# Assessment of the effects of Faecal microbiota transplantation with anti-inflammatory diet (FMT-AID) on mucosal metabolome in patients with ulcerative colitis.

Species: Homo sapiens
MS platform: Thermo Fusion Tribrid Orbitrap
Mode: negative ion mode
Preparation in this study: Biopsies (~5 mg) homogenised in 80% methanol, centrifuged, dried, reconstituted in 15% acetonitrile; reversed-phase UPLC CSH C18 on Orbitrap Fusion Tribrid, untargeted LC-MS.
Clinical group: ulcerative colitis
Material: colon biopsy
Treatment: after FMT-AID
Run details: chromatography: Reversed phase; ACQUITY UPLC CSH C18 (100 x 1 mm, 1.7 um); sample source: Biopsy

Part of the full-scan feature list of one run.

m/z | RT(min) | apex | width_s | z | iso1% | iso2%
160.0299 | 1.23 | 2.1e4 | 19 | - | - | -
251.8631 | 1.23 | 2.0e4 | 21 | - | - | -
169.8994 | 1.23 | 2.0e4 | 19 | - | - | -
89.0159 | 1.23 | 1.8e4 | 12 | - | - | -
249.8661 | 1.23 | 1.7e4 | 32 | - | - | -
254.9809 | 1.23 | 1.4e4 | 16 | - | - | -
256.9965 | 1.23 | 1.0e4 | 12 | - | - | -
171.0080 | 1.26 | 8.5e4 | 16 | - | - | -
125.8731 | 1.26 | 6.8e4 | 60 | - | - | -
241.7580 | 1.26 | 3.3e4 | 32 | - | - | -
243.7554 | 1.26 | 2.9e4 | 25 | - | - | -
211.8940 | 1.26 | 2.7e4 | 16 | - | - | -
208.9850 | 1.26 | 2.5e4 | 7 | - | - | -
168.9439 | 1.26 | 2.4e4 | 25 | - | - | -
239.7604 | 1.26 | 2.2e4 | 27 | - | - | -
198.9247 | 1.26 | 1.6e4 | 18 | - | - | -
225.9152 | 1.26 | 1.1e4 | 23 | - | - | -
89.0259 | 1.29 | 3.4e4 | 14 | - | - | -
89.0337 | 1.29 | 2.8e4 | 23 | - | - | -
164.8394 | 1.29 | 2.8e4 | 14 | - | - | -
197.8391 | 1.29 | 2.2e4 | 36 | - | - | -
210.9507 | 1.29 | 2.1e4 | 16 | - | - | -
179.8420 | 1.29 | 2.1e4 | 21 | - | - | -
199.8100 | 1.29 | 1.6e4 | 44 | - | - | -
318.0768 | 1.29 | 1.5e4 | 21 | - | - | -
187.8738 | 1.29 | 1.5e4 | 30 | - | - | -
297.9187 | 1.29 | 1.3e4 | 20 | - | - | -
146.8667 | 1.29 | 1.2e4 | 19 | - | - | -
166.8351 | 1.29 | 1.1e4 | 16 | - | - | -
346.0728 | 1.29 | 1.0e4 | 9 | - | - | -
148.9800 | 1.32 | 3.4e4 | 28 | - | - | -
212.8870 | 1.32 | 2.7e4 | 35 | - | - | -
159.8600 | 1.32 | 2.0e4 | 57 | - | - | -
266.9890 | 1.32 | 1.9e4 | 44 | - | - | -
214.8841 | 1.32 | 1.7e4 | 30 | - | - | -
355.0550 | 1.32 | 1.4e4 | 18 | - | - | -
218.8959 | 1.32 | 1.3e4 | 35 | - | - | -
200.9217 | 1.32 | 1.2e4 | 12 | - | - | -
217.1196 | 1.32 | 8.5e3 | 7 | - | - | -
260.9252 | 1.35 | 1.8e4 | 18 | - | - | -
